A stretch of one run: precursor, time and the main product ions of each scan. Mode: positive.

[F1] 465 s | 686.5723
                   mz    Relative intensity
-------------------------------------------
              295.238                   4.5
              313.256                   3.0
              313.272                   9.9
              339.287                  20.7
              365.298                   4.2
              387.286                   5.1
              387.311                   3.0
              651.536                  34.8
              669.544                  47.9
              686.567                 100.0

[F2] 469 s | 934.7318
                   mz    Relative intensity
-------------------------------------------
              184.074                   7.4
              849.679                   5.9
              876.685                 100.0
              934.733                  37.4

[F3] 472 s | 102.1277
                   mz    Relative intensity
-------------------------------------------
               57.072                   1.1
               58.068                   3.2
               60.048                  49.8
               60.085                  34.8
               74.099                   1.7
              102.130                 100.0

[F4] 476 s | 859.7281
                   mz    Relative intensity
-------------------------------------------
              184.073                  29.8
              560.401                   4.8
              617.505                   3.0
              640.610                   3.2
              758.549                   3.3
              758.588                   2.4
              799.630                   6.1
              801.682                 100.0
              824.670                   4.8

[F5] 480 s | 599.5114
                   mz    Relative intensity
-------------------------------------------
               59.063                  11.6
              314.277                   1.7
              341.281                   3.5
              564.510                  24.8
              582.529                   2.3
              599.519                 100.0

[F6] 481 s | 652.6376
                   mz    Relative intensity
-------------------------------------------
              337.272                   6.6
              355.284                 100.0
              379.285                  71.4
              407.320                  18.1
              435.346                  27.8
              519.442                  20.5
              547.476                  20.4
              575.506                  36.1
              617.549                  39.8
              652.631                  87.9

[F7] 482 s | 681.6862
                   mz    Relative intensity
-------------------------------------------
               59.064                  15.6
               60.084                   4.9
               88.113                  10.4
              495.263                   4.5
              496.266                   9.1
              552.335                  10.3
              576.572                   8.8
              608.389                  21.0
              664.459                 100.0
              681.684                  58.8

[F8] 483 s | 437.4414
                   mz    Relative intensity
-------------------------------------------
               88.114                 100.0
              149.025                  15.4
              150.028                  12.3
              167.034                   7.8
              350.346                  32.1
              354.211                   4.9
              377.219                   4.1
              392.286                  31.3
              420.325                   9.7
              437.448                  84.7

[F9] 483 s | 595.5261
                   mz    Relative intensity
-------------------------------------------
              236.237                   4.3
              237.241                   3.5
              313.277                  18.2
              339.288                  12.2
              559.576                   6.0
              577.517                 100.0
              577.569                  19.4
              578.580                   3.9
              578.607                   4.1
              595.526                  51.5

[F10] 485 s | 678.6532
                   mz    Relative intensity
-------------------------------------------
               59.063                  10.6
              379.283                  16.3
              381.302                  21.8
              407.323                   2.1
              489.391                   4.0
              579.589                   2.4
              580.540                   5.2
              601.520                  15.3
              661.535                   3.3
              678.649                 100.0

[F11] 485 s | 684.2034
                   mz    Relative intensity
-------------------------------------------
              147.067                   3.3
              207.032                   1.8
              221.084                   2.6
              267.003                   2.6
              281.055                   3.9
              341.021                  10.4
              355.073                  11.9
              400.981                   3.1
              429.085                  22.8
              684.202                 100.0

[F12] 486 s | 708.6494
                   mz    Relative intensity
-------------------------------------------
               88.078                   2.4
               88.113                  75.1
              593.577                   2.8
              673.582                  11.1
              708.647                 100.0

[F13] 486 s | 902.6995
                   mz    Relative intensity
-------------------------------------------
              184.073                  11.4
              719.618                   1.1
              815.701                  41.1
              843.615                   3.9
              844.674                   1.7
              902.695                 100.0

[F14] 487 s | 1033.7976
                   mz    Relative intensity
-------------------------------------------
              413.268                  30.3
              643.528                 100.0
              837.683                   4.2
              838.671                   2.9
              838.694                   5.0
             1033.802                  63.5

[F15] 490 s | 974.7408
                   mz    Relative intensity
-------------------------------------------
              264.269                   5.8
              584.484                   4.5
              632.633                  40.9
              756.572                   5.5
              837.688                   7.1
              914.659                  33.7
              914.701                   6.4
              916.640                   5.6
              956.734                  57.7
              974.743                 100.0

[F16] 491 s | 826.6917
                   mz    Relative intensity
-------------------------------------------
              184.073                  19.6
              527.368                   2.6
              601.510                   4.0
              654.611                   7.8
              685.603                   2.3
              778.608                  20.3
              808.695                   2.4
              809.640                   4.5
              815.693                 100.0
              816.703                   7.2

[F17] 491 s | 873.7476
                   mz    Relative intensity
-------------------------------------------
              184.073                  17.3
              786.600                  10.5
              810.685                   2.0
              813.602                   2.0
              815.700                 100.0
              838.700                   2.5

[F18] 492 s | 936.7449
                   mz    Relative intensity
-------------------------------------------
              184.074                   6.4
              491.372                   4.6
              575.516                   4.8
              792.594                   3.3
              801.643                   4.3
              835.649                   3.3
              838.679                   8.0
              851.682                  56.9
              878.699                 100.0
              901.735                   3.1

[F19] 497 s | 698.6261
                   mz    Relative intensity
-------------------------------------------
               88.113                  25.6
              247.240                   1.9
              369.353                  17.9
              370.349                   2.8
              371.355                   4.6
              583.539                   2.4
              663.576                   5.3
              680.605                   1.7
              681.447                   6.0
              698.630                 100.0

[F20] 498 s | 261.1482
                   mz    Relative intensity
-------------------------------------------
               98.975                 100.0
               99.978                  20.5
              140.004                  34.9
              141.006                  22.8
              158.998                  25.8
              159.032                  29.1
              160.036                  37.3
              201.022                  10.9
              201.061                  18.2
              220.096                  11.4

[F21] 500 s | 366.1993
                   mz    Relative intensity
-------------------------------------------
               88.113                  55.8
              201.049                  11.1
              223.113                   5.3
              265.134                   5.1
              279.096                 100.0
              282.179                   7.8
              313.266                   2.4
              331.254                   3.2
              349.288                   6.6
              366.194                  20.0

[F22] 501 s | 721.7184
                   mz    Relative intensity
-------------------------------------------
               88.113                  22.8
              262.250                   2.3
              370.356                   2.3
              580.529                   3.4
              604.602                   7.7
              616.604                  14.1
              620.531                   5.4
              622.609                   2.3
              634.612                   8.0
              721.717                 100.0

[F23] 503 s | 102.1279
                   mz    Relative intensity
-------------------------------------------
               57.075                   1.5
               58.069                   6.5
               60.048                  61.2
               60.084                  37.3
               74.100                   3.7
              102.129                 100.0

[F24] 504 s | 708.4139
                   mz    Relative intensity
-------------------------------------------
               59.064                   5.0
               88.112                  13.5
              264.270                   2.7
              630.639                   2.2
              631.628                   8.2
              649.633                   4.6
              649.645                   2.8
              667.253                  12.5
              691.454                   2.9
              708.415                 100.0

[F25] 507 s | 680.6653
                   mz    Relative intensity
-------------------------------------------
               59.063                  13.1
              381.301                  20.1
              383.318                  15.5
              463.379                   7.8
              519.439                   5.7
              547.472                   5.4
              575.506                   6.0
              603.532                   4.2
              663.456                  11.0
              680.666                 100.0

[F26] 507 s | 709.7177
                   mz    Relative intensity
-------------------------------------------
               88.113                  33.5
              264.268                   3.3
              586.600                   1.6
              604.602                  19.0
              622.611                   8.0
              709.717                 100.0

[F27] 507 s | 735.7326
                   mz    Relative intensity
-------------------------------------------
               88.114                  30.9
              264.271                   3.0
              282.281                   0.8
              612.599                   1.2
              630.619                  18.2
              648.626                   7.3
              735.735                 100.0

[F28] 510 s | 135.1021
                   mz    Relative intensity
-------------------------------------------
               73.067                  87.6
               73.099                   3.5
               74.059                   1.8
               89.062                  36.8
              117.095                  12.7
              135.103                 100.0

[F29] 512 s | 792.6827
                   mz    Relative intensity
-------------------------------------------
               88.114                   6.9
              491.371                   9.2
              493.391                  11.1
              495.407                   6.5
              519.406                   6.5
              577.513                   3.7
              603.540                   9.8
              641.552                   3.2
              775.646                   2.4
              792.677                 100.0

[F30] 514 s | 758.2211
                   mz    Relative intensity
-------------------------------------------
              184.075                   3.3
              207.033                   1.7
              221.085                   3.5
              281.051                  14.8
              341.019                   5.8
              355.071                   3.7
              415.039                   5.2
              429.090                   7.6
              503.105                  11.6
              758.222                 100.0

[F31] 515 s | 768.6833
                   mz    Relative intensity
-------------------------------------------
               88.114                  13.0
              184.073                   2.3
              282.280                  10.2
              341.303                   1.5
              389.306                   6.5
              495.408                   1.7
              579.532                   3.9
              627.539                   3.8
              706.607                   1.6
              768.687                 100.0

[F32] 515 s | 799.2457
                   mz    Relative intensity
-------------------------------------------
               59.062                   5.4
              149.023                   9.3
              184.077                   3.4
              261.155                   3.8
              279.156                   6.4
              391.287                  33.8
              392.290                  27.6
              521.458                   6.6
              781.664                   5.5
              799.250                 100.0

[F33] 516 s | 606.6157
                   mz    Relative intensity
-------------------------------------------
               88.114                   1.0
              266.285                  14.5
              284.286                   0.8
              284.301                   1.8
              340.357                   7.0
              399.243                   0.6
              588.607                  20.5
              588.647                   0.6
              589.610                   1.0
              606.614                 100.0

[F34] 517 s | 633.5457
                   mz    Relative intensity
-------------------------------------------
              266.285                   3.3
              267.283                   2.1
              268.306                   1.0
              269.303                   0.8
              285.308                   0.7
              598.579                   1.8
              601.585                   0.7
              615.590                   1.1
              615.626                  11.0
              633.537                 100.0

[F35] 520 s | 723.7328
                   mz    Relative intensity
-------------------------------------------
               88.114                  34.8
              264.270                   3.1
              369.350                   4.4
              370.356                   6.2
              600.606                   1.7
              618.619                  20.7
              636.627                   8.4
              723.733                 100.0

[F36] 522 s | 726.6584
                   mz    Relative intensity
-------------------------------------------
               88.113                  22.8
              369.348                   2.2
              370.348                   2.1
              371.356                   1.4
              495.437                   2.8
              523.479                   2.2
              621.633                   2.3
              691.566                   1.7
              709.625                   1.2
              726.655                 100.0

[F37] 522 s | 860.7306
                   mz    Relative intensity
-------------------------------------------
              259.203                   2.6
              545.455                   3.6
              547.473                   8.2
              549.483                   5.3
              571.476                   4.1
              597.485                   9.5
              807.700                   2.2
              825.692                 100.0
              860.730                  52.2

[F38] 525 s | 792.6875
                   mz    Relative intensity
-------------------------------------------
               88.113                  19.4
              184.073                   1.0
              306.276                   1.2
              308.288                   1.0
              387.292                   1.4
              607.565                   1.3
              757.597                   1.1
              757.734                   1.3
              775.753                   1.0
              792.684                 100.0

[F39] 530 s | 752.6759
                   mz    Relative intensity
-------------------------------------------
               88.113                  26.6
              102.129                   8.1
              103.132                   1.1
              549.487                   5.2
              577.519                   1.3
              632.635                   1.0
              633.633                   1.3
              651.648                   1.2
              717.575                   0.9
              752.671                 100.0

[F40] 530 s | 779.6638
                   mz    Relative intensity
-------------------------------------------
               88.113                  38.4
              221.047                  15.3
              222.048                   6.0
              473.332                  13.8
              474.326                  23.5
              547.473                   6.6
              548.481                  10.3
              726.613                  12.4
              744.620                 100.0
              762.630                  16.4

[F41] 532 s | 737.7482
                   mz    Relative intensity
-------------------------------------------
               88.114                  55.0
              264.269                   6.7
              614.623                   3.2
              632.634                  39.1
              650.645                  16.3
              737.748                 100.0

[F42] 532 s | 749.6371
                   mz    Relative intensity
-------------------------------------------
              264.269                  20.0
              282.281                   3.1
              432.349                   2.1
              433.355                   2.8
              614.622                   8.5
              632.634                 100.0
              650.644                  29.3

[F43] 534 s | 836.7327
                   mz    Relative intensity
-------------------------------------------
              261.221                   9.1
              523.474                  33.3
              545.459                  21.8
              573.490                  18.2
              672.628                  25.1
              759.583                   5.6
              776.617                   5.3
              783.675                   6.0
              801.695                 100.0
              836.726                  80.5

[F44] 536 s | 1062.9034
                   mz    Relative intensity
-------------------------------------------
              413.267                   9.9
              672.625                 100.0
             1045.844                   4.6
             1062.895                  66.7

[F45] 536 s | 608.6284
                   mz    Relative intensity
-------------------------------------------
               88.113                   1.9
              268.302                  16.5
              286.310                   4.6
              340.363                   5.3
              590.621                  22.9
              591.375                   1.3
              591.596                   5.2
              591.616                   1.2
              606.685                   1.2
              608.633                 100.0

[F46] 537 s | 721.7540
                   mz    Relative intensity
-------------------------------------------
               59.064                   2.6
               88.113                  28.5
              370.358                   1.9
              397.276                   1.1
              451.218                   2.5
              580.540                   2.9
              616.641                   1.4
              634.649                  11.0
              686.617                   2.2
              721.751                 100.0

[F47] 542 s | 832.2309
                   mz    Relative intensity
-------------------------------------------
              221.083                   2.8
              281.052                   5.7
              341.020                   2.1
              355.070                  18.4
              415.034                   1.9
              429.088                   4.0
              503.105                   3.7
              689.571                   1.9
              772.618                   2.1
              832.238                 100.0

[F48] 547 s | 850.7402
                   mz    Relative intensity
-------------------------------------------
               88.115                   9.2
              547.351                  21.5
              551.473                  12.0
              686.644                  13.4
              765.597                  13.3
              785.599                  11.0
              799.629                  54.8
              815.664                 100.0
              833.637                   9.2
              833.686                  13.4

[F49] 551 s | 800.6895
                   mz    Relative intensity
-------------------------------------------
               88.113                  11.1
              149.022                   5.5
              391.283                  10.9
              392.288                  19.9
              393.290                   9.1
              680.609                   3.5
              715.580                   9.9
              740.634                   7.3
              782.732                   4.0
              800.687                 100.0

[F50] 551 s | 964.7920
                   mz    Relative intensity
-------------------------------------------
              601.516                  12.3
              602.519                   4.0
              603.529                   5.6
              625.521                   2.2
              627.535                   4.0
              647.502                   6.1
              649.520                   5.1
              911.740                   2.2
              929.757                  70.1
              964.786                 100.0

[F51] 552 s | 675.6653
                   mz    Relative intensity
-------------------------------------------
              281.285                   2.1
              360.351                  35.3
              638.584                   2.6
              640.626                 100.0
              642.286                   4.1
              642.666                  15.7
              658.638                   7.2
              675.663                   9.5

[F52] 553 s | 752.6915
                   mz    Relative intensity
-------------------------------------------
               88.113                  28.0
              369.353                   0.6
              752.690                 100.0

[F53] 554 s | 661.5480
                   mz    Relative intensity
-------------------------------------------
              243.213                   5.1
              264.271                   6.0
              292.300                  19.8
              293.212                  24.4
              293.304                  16.3
              361.354                   6.9
              362.356                   5.7
              369.353                  87.8
              643.642                 100.0
              661.550                  63.1

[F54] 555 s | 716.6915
                   mz    Relative intensity
-------------------------------------------
               59.063                  20.3
               88.114                   0.6
              716.692                 100.0

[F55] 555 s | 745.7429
                   mz    Relative intensity
-------------------------------------------
               88.078                   2.2
               88.114                  47.6
              687.561                   7.4
              745.740                 100.0

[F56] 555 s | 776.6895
                   mz    Relative intensity
-------------------------------------------
               88.114                  15.2
              111.093                   1.9
              577.492                   1.1
              640.623                   6.8
              640.656                   1.3
              675.667                   2.9
              716.464                   2.1
              758.602                   4.5
              759.730                   1.5
              776.683                 100.0

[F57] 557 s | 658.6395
                   mz    Relative intensity
-------------------------------------------
              360.353                  16.1
              369.351                   4.3
              640.628                 100.0
              658.646                  75.7

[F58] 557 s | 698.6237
                   mz    Relative intensity
-------------------------------------------
              369.351                   6.5
              370.355                   9.0
              425.364                  26.2
              439.377                  16.9
              453.392                  11.9
              481.426                   7.7
              509.456                   8.0
              537.485                   8.1
              663.625                   6.6
              698.626                 100.0

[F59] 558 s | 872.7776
                   mz    Relative intensity
-------------------------------------------
              243.211                   2.1
              261.221                   4.6
              573.489                  12.1
              577.519                  21.3
              599.504                  22.8
              837.726                   9.2
              855.744                 100.0

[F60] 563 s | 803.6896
                   mz    Relative intensity
-------------------------------------------
               59.063                   4.7
              413.266                 100.0
              718.604                   4.1
              743.457                   5.8
              743.619                   4.9
              785.749                  12.7
              803.678                  91.4

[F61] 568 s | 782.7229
                   mz    Relative intensity
-------------------------------------------
               88.113                  29.2
              184.073                   3.1
              521.455                   0.6
              523.469                   2.5
              551.503                  11.6
              579.535                   0.8
              747.622                   1.9
              782.719                 100.0

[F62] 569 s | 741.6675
                   mz    Relative intensity
-------------------------------------------
              440.382                   7.4
              441.382                  12.5
              442.386                   7.2
              467.401                   6.9
              468.407                   7.2
              496.435                   5.9
              523.463                  10.3
              524.465                   9.8
              552.497                   7.2
              741.671                 100.0

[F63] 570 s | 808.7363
                   mz    Relative intensity
-------------------------------------------
               88.114                  31.3
              521.459                   1.5
              523.472                   1.0
              535.433                   1.1
              549.488                   7.0
              551.504                   0.7
              577.519                  28.3
              749.511                   0.7
              791.669                   1.3
              808.733                 100.0

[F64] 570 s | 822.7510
                   mz    Relative intensity
-------------------------------------------
              101.109                   0.9
              102.129                  21.8
              542.490                   1.3
              566.504                   0.9
              577.510                   1.1
              745.636                   0.7
              787.645                   0.9
              819.657                   0.8
              820.014                   0.7
              822.744                 100.0

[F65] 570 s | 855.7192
                   mz    Relative intensity
-------------------------------------------
               59.062                   2.7
              468.356                   0.9
              599.490                   1.5
              600.492                   1.3
              770.637                  16.6
              819.596                   1.5
              820.668                   1.1
              838.675                   1.7
              838.799                   1.3
              855.718                 100.0

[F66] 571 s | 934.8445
                   mz    Relative intensity
-------------------------------------------
               88.112                  14.7
              337.275                   6.3
              339.290                   5.3
              613.484                  10.5
              615.503                   4.6
              621.492                   6.0
              623.503                 100.0
              625.516                  45.7
              899.735                   5.8
              917.722                  30.1

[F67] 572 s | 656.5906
                   mz    Relative intensity
-------------------------------------------
              281.011                   6.1
              309.046                  15.4
              369.349                 100.0
              383.324                   3.5
              439.375                  14.7
              467.427                   4.0
              495.449                   4.5
              591.373                  18.9
              621.433                   5.6
              656.588                  29.4

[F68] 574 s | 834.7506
                   mz    Relative intensity
-------------------------------------------
               88.113                  34.3
              521.458                   1.6
              523.470                   1.2
              547.473                   2.7
              549.486                   5.8
              575.503                  20.1
              577.517                   5.4
              603.534                  10.2
              817.689                   2.1
              834.750                 100.0

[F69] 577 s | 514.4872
                   mz    Relative intensity
-------------------------------------------
               88.113                  94.0
              116.141                   4.4
              434.890                   2.1
              497.373                   9.1
              514.484                 100.0

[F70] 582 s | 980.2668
                   mz    Relative intensity
-------------------------------------------
              291.232                   7.4
              355.073                   5.7
              429.088                  11.6
              503.108                   6.8
              655.491                  10.2
              895.756                   6.0
              898.688                  13.2
              920.563                   5.6
              963.727                 100.0
              980.274                  97.4

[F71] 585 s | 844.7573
                   mz    Relative intensity
-------------------------------------------
              545.454                  26.0
              546.461                  56.9
              547.467                  85.6
              548.476                  73.9
              549.479                  74.7
              573.481                  22.2
              598.492                  47.7
              599.496                  69.9
              601.510                  22.0
              827.704                 100.0

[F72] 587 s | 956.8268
                   mz    Relative intensity
-------------------------------------------
               88.114                   5.9
              822.658                   1.1
              871.681                   3.4
              874.696                  24.2
              898.698                   3.3
              921.775                   2.1
              938.826                   0.8
              939.804                   0.8
              939.847                   0.8
              956.819                 100.0

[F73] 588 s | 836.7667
                   mz    Relative intensity
-------------------------------------------
               88.114                  38.7
              523.472                   2.0
              549.485                   5.9
              551.503                   2.7
              563.466                   1.2
              575.500                   1.1
              577.516                  16.1
              605.549                   2.1
              819.701                   1.5
              836.763                 100.0

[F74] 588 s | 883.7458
                   mz    Relative intensity
-------------------------------------------
               59.063                   2.6
              561.492                   0.8
              597.494                   1.3
              599.505                   1.4
              600.499                   0.8
              603.488                   1.2
              798.664                  18.1
              866.719                   1.1
              866.816                   1.3
              883.742                 100.0

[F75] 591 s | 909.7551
                   mz    Relative intensity
-------------------------------------------
               59.063                   4.8
              595.474                   0.7
              597.486                   3.0
              599.503                   2.3
              824.680                  16.9
              849.654                   0.7
              859.725                   0.6
              877.731                   1.1
              892.719                   1.0
              909.764                 100.0

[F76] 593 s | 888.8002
                   mz    Relative intensity
-------------------------------------------
               88.114                  45.1
              573.488                   1.2
              575.504                  14.2
              577.520                   9.2
              589.485                   1.5
              601.520                  18.8
              603.534                   7.9
              871.732                   5.3
              885.958                   1.2
              888.794                 100.0

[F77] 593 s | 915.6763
                   mz    Relative intensity
-------------------------------------------
               88.113                  18.4
               89.118                   2.0
              578.518                   0.9
              599.498                   0.9
              600.507                   1.5
              601.514                   1.3
              602.527                   3.0
              849.699                   1.1
              898.760                   0.8
              915.684                 100.0

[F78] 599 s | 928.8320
                   mz    Relative intensity
-------------------------------------------
               74.099                   0.6
              100.113                   0.7
              102.129                  26.8
              817.530                   0.6
              831.528                   0.8
              893.635                   0.7
              911.713                   0.9
              911.738                   0.8
              925.732                   1.6
              928.826                 100.0

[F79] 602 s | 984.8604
                   mz    Relative intensity
-------------------------------------------
               88.113                   4.8
              102.128                   3.6
              899.708                   5.4
              901.724                   4.4
              902.727                 100.0
              926.721                   3.8
              952.810                   2.4

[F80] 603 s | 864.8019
                   mz    Relative intensity
-------------------------------------------
               88.113                  37.3
              549.488                   1.1
              551.503                   1.8
              577.519                  11.9
              605.552                   2.2
              847.731                   0.8
              862.040                   1.0
              864.794                 100.0

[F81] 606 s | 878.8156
                   mz    Relative intensity
-------------------------------------------
               74.098                   1.7
               88.114                   2.1
              102.129                  28.0
              547.462                   0.7
              561.498                   1.0
              577.514                   1.9
              599.504                   1.0
              861.685                   0.7
              875.891                   0.7
              878.811                 100.0

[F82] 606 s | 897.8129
                   mz    Relative intensity
-------------------------------------------
              575.504                  45.7
              576.507                  88.1
              597.489                  29.3
              598.492                  56.8
              599.505                  35.5
              600.507                  70.6
              601.520                  31.0
              602.524                  67.4
              624.508                  35.3
              880.747                 100.0

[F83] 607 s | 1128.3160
                   mz    Relative intensity
-------------------------------------------
              221.086                   4.6
              281.054                   4.0
              341.020                   3.0
              355.069                  10.2
              369.128                   2.0
              429.089                  12.1
              503.084                   1.3
              503.111                   3.5
             1111.281                   2.8
             1128.314                 100.0

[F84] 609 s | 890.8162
                   mz    Relative intensity
-------------------------------------------
               88.114                  24.9
              575.503                   1.9
              577.519                  11.3
              579.533                   8.5
              603.532                   2.0
              605.548                   0.8
              617.514                   1.2
              873.752                   3.7
              887.970                   0.5
              890.810                 100.0

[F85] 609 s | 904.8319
                   mz    Relative intensity
-------------------------------------------
               74.098                   1.8
               88.114                   4.0
              102.129                  23.8
              603.533                   1.6
              886.851                   1.5
              887.716                   1.0
              904.823                 100.0

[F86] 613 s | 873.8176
                   mz    Relative intensity
-------------------------------------------
              573.486                  37.1
              574.489                  79.0
              575.500                  70.4
              576.503                  96.6
              577.517                  43.2
              578.520                  51.5
              599.501                  64.1
              600.504                  91.9
              602.519                  35.7
              856.744                 100.0

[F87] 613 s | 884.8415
                   mz    Relative intensity
-------------------------------------------
              264.267                   9.9
              563.503                 100.0
              575.505                  10.5
              585.490                  14.2
              586.586                  18.9
              599.503                  13.1
              611.504                  23.6
              625.523                  13.6
              866.833                  92.8
              867.737                  30.0

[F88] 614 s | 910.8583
                   mz    Relative intensity
-------------------------------------------
              563.504                  25.7
              577.519                  23.9
              589.519                 100.0
              601.517                  15.9
              611.507                  37.4
              613.518                  20.0
              625.518                  24.7
              637.518                  26.3
              892.847                  87.2
              893.759                  57.8

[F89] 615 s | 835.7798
                   mz    Relative intensity
-------------------------------------------
              536.475                  37.3
              537.488                  48.0
              538.492                  86.5
              561.489                  46.9
              562.492                 100.0
              564.507                  26.2
              575.503                  33.0
              576.508                  75.1
              577.519                  22.7
              578.523                  48.7

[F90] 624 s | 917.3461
                   mz    Relative intensity
-------------------------------------------
              611.880                  19.1
              612.884                 100.0
              613.891                  75.8
              614.896                  12.5
              917.344                  97.1

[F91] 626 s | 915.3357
                   mz    Relative intensity
-------------------------------------------
              609.867                   4.4
              610.871                  34.6
              611.878                  37.8
              612.884                  23.0
              613.890                   8.9
              614.895                   1.1
              896.866                   1.0
              897.873                   1.5
              905.757                   1.1
              915.331                 100.0

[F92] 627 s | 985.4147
                   mz    Relative intensity
-------------------------------------------
               60.083                   2.8
               88.114                  10.0
              102.129                 100.0
              103.131                  11.1
              985.404                  76.3

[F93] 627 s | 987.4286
                   mz    Relative intensity
-------------------------------------------
               88.114                  10.9
              102.129                   6.5
              103.130                   1.6
              104.073                   1.2
              905.748                  45.6
              929.743                   1.6
              987.422                 100.0

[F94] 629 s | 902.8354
                   mz    Relative intensity
-------------------------------------------
              578.522                  29.5
              579.525                  28.1
              600.506                  31.5
              601.513                  55.1
              602.522                  77.5
              603.526                 100.0
              604.537                  62.1
              605.541                  73.9
              629.541                  34.2
              885.780                  69.3

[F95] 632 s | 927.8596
                   mz    Relative intensity
-------------------------------------------
              577.520                  35.9
              578.522                  59.0
              603.536                  40.5
              604.537                  71.0
              606.554                  39.6
              626.523                  25.9
              627.535                  34.1
              628.539                  81.8
              654.555                  65.2
              910.793                 100.0

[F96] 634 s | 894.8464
                   mz    Relative intensity
-------------------------------------------
               88.113                  13.7
              551.499                   2.6
              552.510                   2.8
              577.369                   1.7
              578.524                   2.8
              623.505                   2.6
              829.666                   3.9
              859.691                   1.5
              859.721                   2.6
              894.844                 100.0

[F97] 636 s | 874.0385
                   mz    Relative intensity
-------------------------------------------
              574.495                  36.3
              575.501                  66.9
              576.509                 100.0
              577.520                  40.3
              599.503                  52.0
              600.511                  70.2
              601.511                  21.7
              856.737                  30.7
              856.765                  29.7
              856.856                  46.6

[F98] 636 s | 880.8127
                   mz    Relative intensity
-------------------------------------------
              577.513                   3.9
              578.519                  10.4
              579.525                  17.1
              580.530                  20.8
              581.534                  14.8
              604.541                   3.8
              605.540                  11.2
              606.545                  15.0
              607.548                  11.2
              880.815                 100.0

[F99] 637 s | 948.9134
                   mz    Relative intensity
-------------------------------------------
               88.113                 100.0
               89.117                  19.7
              102.129                  33.7
              612.886                  33.6
              613.893                  16.4
              643.938                  11.3
              644.943                  58.4
              645.950                  36.7

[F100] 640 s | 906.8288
                   mz    Relative intensity
-------------------------------------------
              576.506                   2.6
              577.510                   3.3
              603.528                   4.8
              604.534                   6.5
              605.540                  10.8
              606.547                  11.1
              607.549                  10.3
              608.562                   6.1
              609.570                   4.8
              906.833                 100.0

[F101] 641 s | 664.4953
                   mz    Relative intensity
-------------------------------------------
              161.134                   3.6
              367.336                   3.8
              369.352                 100.0
              377.253                   3.8
              496.263                   3.6
              563.406                   6.9
              577.405                   4.7
              629.535                  15.3
              647.438                   4.8
              647.554                   5.3

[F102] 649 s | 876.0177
                   mz    Relative intensity
-------------------------------------------
              575.507                  52.6
              576.506                  90.9
              577.522                  51.1
              578.525                  84.2
              588.539                   7.8
              601.520                  41.7
              602.520                 100.0
              603.538                  12.7
              604.539                  10.6
              858.758                  16.3

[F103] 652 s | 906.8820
                   mz    Relative intensity
-------------------------------------------
              577.518                  44.8
              603.533                  15.7
              604.538                  54.2
              605.545                  75.6
              606.554                  65.2
              607.560                 100.0
              608.567                  14.2
              609.569                  19.6
              633.580                  37.8
              889.809                   5.1

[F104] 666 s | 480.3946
                   mz    Relative intensity
-------------------------------------------
               88.113                  98.2
               89.116                  34.9
               90.120                   4.3
              480.394                 100.0

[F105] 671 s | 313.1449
                   mz    Relative intensity
-------------------------------------------
               88.111                  10.5
               91.055                 100.0
              102.127                   4.6
              149.023                  91.6
              205.086                  17.7
              212.144                  11.0
              269.023                   5.0
              269.040                   5.0
              296.186                   5.9
              313.143                  30.6

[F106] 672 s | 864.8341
                   mz    Relative intensity
-------------------------------------------
              563.542                  13.6
              565.553                  65.0
              577.519                  17.9
              579.532                   4.7
              591.569                  79.4
              593.586                   6.0
              605.551                   3.6
              619.604                   3.9
              847.813                  14.5
              864.827                 100.0

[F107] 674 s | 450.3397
                   mz    Relative intensity
-------------------------------------------
               59.063                 100.0
               60.063                  17.6
               60.084                  27.2
               88.113                  70.8
              102.129                  48.0
              363.244                  19.7
              369.053                  23.8
              383.067                  83.5
              391.281                  38.1
              415.116                  42.1

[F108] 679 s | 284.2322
                   mz    Relative intensity
-------------------------------------------
               88.114                 100.0
              183.115                   8.3
              197.127                   5.9
              199.177                  12.2
              201.158                  15.0
              239.148                   7.3
              249.188                   7.8
              267.134                  12.9
              267.178                   7.1
              284.232                  65.3

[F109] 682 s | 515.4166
                   mz    Relative intensity
-------------------------------------------
               88.113                  31.1
              102.128                   9.4
              143.015                  14.1
              329.215                  25.0
              413.273                   9.7
              414.269                   5.8
              437.215                   8.6
              455.222                  25.7
              455.309                   4.2
              515.418                 100.0

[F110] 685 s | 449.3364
                   mz    Relative intensity
-------------------------------------------
               59.064                  46.6
               88.114                   2.4
              102.129                   5.8
              264.134                   1.3
              305.206                   1.5
              350.341                   1.1
              366.180                   1.3
              366.218                   2.0
              414.320                   1.4
              449.342                 100.0

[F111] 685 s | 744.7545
                   mz    Relative intensity
-------------------------------------------
              279.225                   3.0
              447.491                  29.0
              464.521                   3.3
              503.478                   4.5
              517.492                   3.4
              543.581                   3.2
              603.539                   6.9
              727.577                   3.3
              727.735                  56.2
              744.763                 100.0

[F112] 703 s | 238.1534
                   mz    Relative intensity
-------------------------------------------
               84.082                   5.7
               88.114                 100.0
              112.052                   4.7
              137.068                   3.1
              154.096                   6.2
              193.162                   3.1
              196.108                   8.2
              196.145                  11.8
              221.153                  10.3
              238.155                  41.9

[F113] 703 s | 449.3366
                   mz    Relative intensity
-------------------------------------------
               59.063                  50.8
               88.114                   1.6
              102.129                   4.2
              350.342                   2.1
              449.343                 100.0

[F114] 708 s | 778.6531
                   mz    Relative intensity
-------------------------------------------
              221.047                  18.1
              237.043                   3.8
              461.294                   6.7
              473.330                  28.9
              491.330                   3.9
              725.608                   8.8
              731.587                   3.5
              743.621                  98.1
              761.634                  11.3
              778.657                 100.0

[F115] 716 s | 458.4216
                   mz    Relative intensity
-------------------------------------------
               88.113                 100.0
              398.295                  12.8
              441.318                   3.3
              458.419                  76.6

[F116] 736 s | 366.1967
                   mz    Relative intensity
-------------------------------------------
               88.113                  80.5
              201.047                  10.6
              279.094                 100.0
              331.255                   4.3
              366.199                  29.6

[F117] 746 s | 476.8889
                   mz    Relative intensity
-------------------------------------------
              128.953                  36.7
              347.989                  39.2
              356.933                  79.4
              398.838                 100.0
              416.967                  39.6
              440.884                  81.4
              458.791                  34.6
              458.893                  48.4
              460.284                  55.4
              476.888                  35.3

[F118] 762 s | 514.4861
                   mz    Relative intensity
-------------------------------------------
               88.113                  85.7
              102.128                   2.4
              116.142                   2.7
              413.268                  46.9
              514.482                 100.0

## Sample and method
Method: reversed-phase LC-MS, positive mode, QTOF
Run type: pooled QC
Title: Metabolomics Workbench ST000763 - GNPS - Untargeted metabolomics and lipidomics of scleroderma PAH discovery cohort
